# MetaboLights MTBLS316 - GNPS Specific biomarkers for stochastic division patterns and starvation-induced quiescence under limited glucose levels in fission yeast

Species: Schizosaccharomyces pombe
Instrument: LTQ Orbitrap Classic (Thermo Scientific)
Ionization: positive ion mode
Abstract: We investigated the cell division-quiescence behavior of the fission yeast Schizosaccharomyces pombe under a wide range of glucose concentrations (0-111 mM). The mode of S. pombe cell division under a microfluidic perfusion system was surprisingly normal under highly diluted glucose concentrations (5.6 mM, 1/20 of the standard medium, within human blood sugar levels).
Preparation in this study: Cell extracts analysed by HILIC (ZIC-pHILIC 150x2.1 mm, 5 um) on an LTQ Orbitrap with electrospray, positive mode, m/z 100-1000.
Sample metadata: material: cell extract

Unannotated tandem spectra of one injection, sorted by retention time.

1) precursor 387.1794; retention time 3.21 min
idx,ProductMz,I
1,359.6508,0.03
2,331.1294,1.00
3,281.1009,0.31
4,265.1066,0.14
5,263.0912,0.13
6,245.0802,0.07
7,233.0807,0.08
8,196.8364,0.07
9,167.1158,0.03
10,119.0488,0.14
11,116.8863,0.03
12,116.8581,0.03
13,109.9892,0.07
14,99.8658,0.02

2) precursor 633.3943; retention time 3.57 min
idx,ProductMz,I
1,451.1918,1.00
2,446.2614,0.04
3,407.1683,0.07
4,389.1558,0.06
5,363.1325,0.05
6,345.1298,0.12
7,339.1622,0.04
8,335.8387,0.04
9,314.9068,0.04
10,301.1054,0.17
11,273.1952,0.04
12,257.0774,0.08
13,252.8764,0.04
14,196.8296,0.08

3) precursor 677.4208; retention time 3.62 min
idx,ProductMz,I
1,595.0993,0.06
2,506.1064,0.06
3,495.2175,1.00
4,415.9928,0.06
5,407.1597,0.06
6,389.1567,0.13
7,363.1451,0.07
8,345.1310,0.22
9,301.1018,0.28
10,257.0784,0.11
11,196.8334,0.13

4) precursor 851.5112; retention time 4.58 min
idx,ProductMz,I
1,759.1784,0.03
2,580.6053,0.02
3,543.3743,0.10
4,515.3422,0.10
5,454.2932,0.05
6,440.2759,1.00
7,422.2653,0.32
8,418.4655,0.03
9,412.2448,0.81
10,394.2337,0.23
11,353.8563,0.03
12,312.3218,0.02
13,286.8692,0.02
14,261.2577,0.02

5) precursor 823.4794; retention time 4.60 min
idx,ProductMz,I
1,516.3463,0.04
2,515.3428,0.11
3,426.2592,0.05
4,413.2469,0.26
5,412.2443,1.00
6,395.2369,0.09
7,394.2338,0.33

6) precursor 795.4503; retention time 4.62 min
idx,ProductMz,I
1,629.8665,0.04
2,515.3430,0.07
3,489.9858,0.04
4,487.3143,0.13
5,412.2450,1.00
6,399.8474,0.04
7,398.2315,0.04
8,394.2335,0.34
9,384.2137,0.80
10,366.2036,0.22
11,340.2574,0.04
12,242.9920,0.03

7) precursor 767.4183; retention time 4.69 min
idx,ProductMz,I
1,670.7393,0.04
2,556.5646,0.05
3,487.3130,0.14
4,394.2147,0.04
5,387.7548,0.04
6,384.2128,1.00
7,366.9583,0.04
8,366.2036,0.27
9,305.2158,0.05
10,295.2767,0.04

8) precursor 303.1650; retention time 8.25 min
idx,ProductMz,I
1,288.3256,0.06
2,242.1490,1.00
3,230.8329,0.06
4,226.0299,0.05
5,225.1214,0.12
6,212.8756,0.05
7,196.8343,0.14
8,109.9947,0.15
9,108.1482,0.06
10,90.8989,0.05

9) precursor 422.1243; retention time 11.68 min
idx,ProductMz,I
1,411.1883,0.04
2,303.0667,1.00
3,279.7115,0.05
4,196.8291,0.14
5,109.9971,0.11

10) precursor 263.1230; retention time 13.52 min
idx,ProductMz,I
1,199.1068,1.00
2,196.8223,0.15
3,187.8711,0.06
4,186.8736,0.06
5,183.8142,0.06
6,109.9974,0.18
7,87.8713,0.06

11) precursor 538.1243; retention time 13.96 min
idx,ProductMz,I
1,504.1018,0.06
2,409.0827,0.48
3,334.0515,1.00
4,330.7531,0.04
5,317.0253,0.12
6,306.0564,0.32
7,271.7474,0.04
8,231.0428,0.19
9,228.0862,0.04
10,208.9785,0.04
11,196.8243,0.10
12,174.0707,0.04
13,173.0068,0.04

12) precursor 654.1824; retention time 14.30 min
idx,ProductMz,I
1,619.1494,0.25
2,562.1247,0.94
3,534.1301,0.10
4,525.1415,1.00
5,508.1169,0.14
6,487.0935,0.37
7,484.1096,0.08
8,459.0949,0.12
9,451.2008,0.06
10,433.0844,0.13
11,421.0812,0.12
12,358.0523,0.12
13,355.0703,0.18
14,196.8275,0.10

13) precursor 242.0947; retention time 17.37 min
idx,ProductMz,I
1,232.2734,0.06
2,196.8268,0.14
3,174.1899,0.05
4,169.0016,0.06
5,155.0639,0.06
6,128.8767,0.06
7,124.0949,0.05
8,121.0755,1.00
9,111.9677,0.05
10,109.9994,0.13
11,102.1207,0.06
12,96.8663,0.06
13,87.9040,0.06
14,72.0774,0.05
